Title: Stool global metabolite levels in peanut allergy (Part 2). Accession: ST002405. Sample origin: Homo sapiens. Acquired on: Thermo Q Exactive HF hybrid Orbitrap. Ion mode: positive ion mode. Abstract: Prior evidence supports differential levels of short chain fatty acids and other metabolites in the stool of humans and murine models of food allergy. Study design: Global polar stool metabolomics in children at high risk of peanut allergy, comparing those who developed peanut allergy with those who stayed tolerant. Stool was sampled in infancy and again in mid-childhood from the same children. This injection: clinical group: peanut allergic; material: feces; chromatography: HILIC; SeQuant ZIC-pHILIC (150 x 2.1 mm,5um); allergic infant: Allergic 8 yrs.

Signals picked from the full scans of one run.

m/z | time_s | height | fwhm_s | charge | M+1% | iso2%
202.1078 | 476 | 2.6e5 | 6 | - | - | -
350.1898 | 476 | 2.5e5 | 18 | - | - | -
214.0711 | 476 | 2.2e5 | 12 | - | - | -
132.1232 | 476 | 2.1e5 | 11 | - | - | -
322.1408 | 476 | 2.0e5 | 8 | - | - | -
214.1063 | 476 | 1.8e5 | 11 | - | - | -
131.6421 | 476 | 1.6e5 | 10 | - | - | -
327.1274 | 476 | 1.5e5 | 28 | - | - | -
204.0856 | 477 | 6.9e5 | 22 | - | - | -
132.1566 | 477 | 6.6e5 | 25 | - | - | -
188.1284 | 477 | 2.7e5 | 17 | - | - | -
300.3375 | 477 | 2.4e5 | 11 | - | - | -
132.1409 | 477 | 2.2e5 | 18 | - | - | -
132.1613 | 477 | 1.8e5 | 14 | - | - | -
212.0905 | 477 | 1.2e5 | 14 | - | - | -
132.0477 | 479 | 5.8e5 | 16 | - | - | -
86.0824 | 479 | 5.3e5 | 12 | - | - | -
196.0463 | 479 | 4.5e5 | 16 | - | - | -
196.1460 | 479 | 4.4e5 | 9 | - | - | -
290.1716 | 479 | 3.2e5 | 14 | - | - | -
217.1190 | 479 | 2.6e5 | 11 | - | - | -
171.0847 | 479 | 2.3e5 | 13 | - | - | -
326.1814 | 479 | 2.1e5 | 11 | - | - | -
335.1791 | 479 | 1.9e5 | 12 | - | - | -
287.1218 | 481 | 7.1e5 | 25 | - | - | -
344.1530 | 481 | 4.7e5 | 35 | - | - | -
189.0863 | 481 | 4.5e5 | 18 | - | - | -
175.1071 | 481 | 3.5e5 | 18 | - | - | -
313.1742 | 481 | 2.8e5 | 22 | - | - | -
96.0448 | 481 | 2.6e5 | 9 | - | - | -
335.1818 | 481 | 2.1e5 | 11 | - | - | -
343.1878 | 481 | 2.0e5 | 12 | - | - | -
190.1080 | 482 | 7.5e5 | 21 | - | - | -
232.1186 | 482 | 6.1e5 | 70 | - | - | -
135.1014 | 482 | 4.9e5 | 19 | - | - | -
162.0553 | 482 | 4.6e5 | 8 | - | - | -
189.0875 | 482 | 4.1e5 | 19 | - | - | -
189.1238 | 482 | 3.1e5 | 14 | - | - | -
350.1929 | 482 | 2.8e5 | 14 | - | - | -
133.1329 | 482 | 2.8e5 | 22 | - | - | -
323.1224 | 482 | 2.5e5 | 21 | - | - | -
311.1944 | 482 | 2.4e5 | 19 | - | - | -
420.2591 | 482 | 2.0e5 | 13 | - | - | -
362.2185 | 482 | 1.9e5 | 12 | - | - | -
184.1082 | 482 | 1.8e5 | 14 | - | - | -
227.1395 | 484 | 7.2e5 | 10 | - | - | -
409.2095 | 484 | 6.1e5 | 16 | - | - | -
340.1563 | 484 | 5.4e5 | 30 | - | - | -
196.1466 | 484 | 4.7e5 | 16 | - | - | -
163.1331 | 484 | 3.4e5 | 48 | - | - | -
458.2249 | 484 | 3.2e5 | 13 | - | - | -
243.1709 | 484 | 2.5e5 | 4 | - | - | -
278.1118 | 484 | 2.5e5 | 18 | - | - | -
263.1956 | 484 | 2.5e5 | 11 | - | - | -
340.2223 | 484 | 2.1e5 | 8 | - | - | -
239.1021 | 484 | 2.1e5 | 8 | - | - | -
132.1221 | 484 | 2.1e5 | 13 | - | - | -
341.2082 | 484 | 2.0e5 | 14 | - | - | -
86.3581 | 484 | 1.9e5 | 13 | - | - | -
226.1067 | 485 | 7.1e5 | 80 | - | - | -
391.1871 | 485 | 5.3e5 | 19 | - | - | -
175.1081 | 485 | 4.1e5 | 22 | - | - | -
86.0829 | 485 | 4.0e5 | 13 | - | - | -
196.0482 | 485 | 3.3e5 | 10 | - | - | -
131.7700 | 485 | 3.1e5 | 15 | - | - | -
138.1157 | 485 | 3.0e5 | 21 | - | - | -
363.2102 | 485 | 2.7e5 | 22 | - | - | -
208.1001 | 485 | 2.4e5 | 8 | - | - | -
238.1429 | 485 | 2.0e5 | 20 | - | - | -
107.8725 | 485 | 1.2e5 | 18 | - | - | -
409.2059 | 487 | 5.6e5 | 16 | 1 | 29 | -
225.0859 | 487 | 4.1e5 | 14 | - | - | -
131.7432 | 487 | 3.4e5 | 22 | - | - | -
132.1207 | 487 | 2.9e5 | 40 | - | - | -
362.2152 | 487 | 2.6e5 | 12 | - | - | -
204.1230 | 487 | 2.5e5 | 11 | - | - | -
278.1145 | 487 | 2.3e5 | 15 | - | - | -
354.1533 | 487 | 1.9e5 | 12 | - | - | -
132.0431 | 487 | 1.8e5 | 19 | - | - | -
288.1265 | 487 | 1.8e5 | 10 | - | - | -
169.0606 | 487 | 1.7e5 | 22 | - | - | -
303.1563 | 487 | 1.7e5 | 10 | - | - | -
254.0665 | 487 | 1.4e5 | 7 | - | - | -
259.0949 | 489 | 6.9e5 | 17 | 1 | 25 | -
114.0917 | 489 | 4.5e5 | 20 | - | - | -
301.1376 | 489 | 3.7e5 | 30 | - | - | -
204.1580 | 489 | 3.2e5 | 11 | - | - | -
231.1711 | 489 | 3.1e5 | 25 | - | - | -
200.0920 | 489 | 2.7e5 | 8 | - | - | -
114.0551 | 489 | 2.6e5 | 7 | - | - | -
313.1768 | 489 | 2.6e5 | 15 | - | - | -
160.0735 | 489 | 1.9e5 | 11 | - | - | -
298.1820 | 489 | 1.9e5 | 12 | - | - | -
222.0749 | 489 | 1.7e5 | 23 | - | - | -
214.1081 | 489 | 1.3e5 | 27 | - | - | -
150.0260 | 490 | 6.4e5 | 8 | - | - | -
134.0352 | 490 | 5.0e5 | 8 | - | - | -
174.1237 | 490 | 4.5e5 | 8 | - | - | -
225.0874 | 490 | 3.8e5 | 17 | - | - | -
158.1176 | 490 | 3.6e5 | 14 | - | - | -
